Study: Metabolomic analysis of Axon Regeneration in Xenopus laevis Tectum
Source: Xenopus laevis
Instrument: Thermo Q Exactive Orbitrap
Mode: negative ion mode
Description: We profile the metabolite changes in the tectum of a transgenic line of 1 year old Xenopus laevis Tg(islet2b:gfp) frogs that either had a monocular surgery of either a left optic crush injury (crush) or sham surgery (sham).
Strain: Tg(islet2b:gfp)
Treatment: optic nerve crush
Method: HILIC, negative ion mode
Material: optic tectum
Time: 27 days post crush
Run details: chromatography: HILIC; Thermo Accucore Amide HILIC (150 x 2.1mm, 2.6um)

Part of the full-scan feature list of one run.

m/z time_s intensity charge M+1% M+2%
789.457 654 1.5e3 - - -
160.841 667 1.9e4 - - -
112.984 668 2.9e4 - - -
180.972 668 3.0e3 - - -
164.835 670 3.6e4 - - -
132.867 670 2.7e4 - - -
208.064 670 2.6e4 - - -
170.870 670 1.9e4 - - -
188.971 670 1.7e4 - - -
105.018 670 1.3e4 - - -
127.000 670 1.3e4 - - -
80.974 670 1.1e4 - - -
421.227 670 1.1e4 - - -
248.961 670 1.0e4 - - -
119.034 670 9.4e3 - - -
242.944 670 8.1e3 - - -
210.061 670 8.0e3 - - -
164.927 670 7.9e3 - - -
136.862 670 6.9e3 - - -
256.959 670 5.7e3 - - -
102.956 670 5.3e3 - - -
189.931 670 5.2e3 - - -
82.971 670 4.1e3 - - -
316.948 670 2.6e3 - - -
286.081 670 1.4e3 - - -
112.984 672 2.1e4 - - -
119.034 674 3.3e3 - - -
134.864 675 5.8e3 - - -
87.722 677 1.4e3 - - -
134.864 680 1.0e4 - - -
248.961 681 3.7e3 - - -
789.442 682 1.7e3 - - -
80.974 684 1.2e4 - - -
105.018 687 9.4e3 - - -
190.928 687 3.2e3 - - -
170.944 687 1.9e3 - - -
158.978 687 1.5e3 - - -
172.087 691 3.0e4 - - -
82.953 691 8.3e3 - - -
87.718 693 1.7e3 - - -
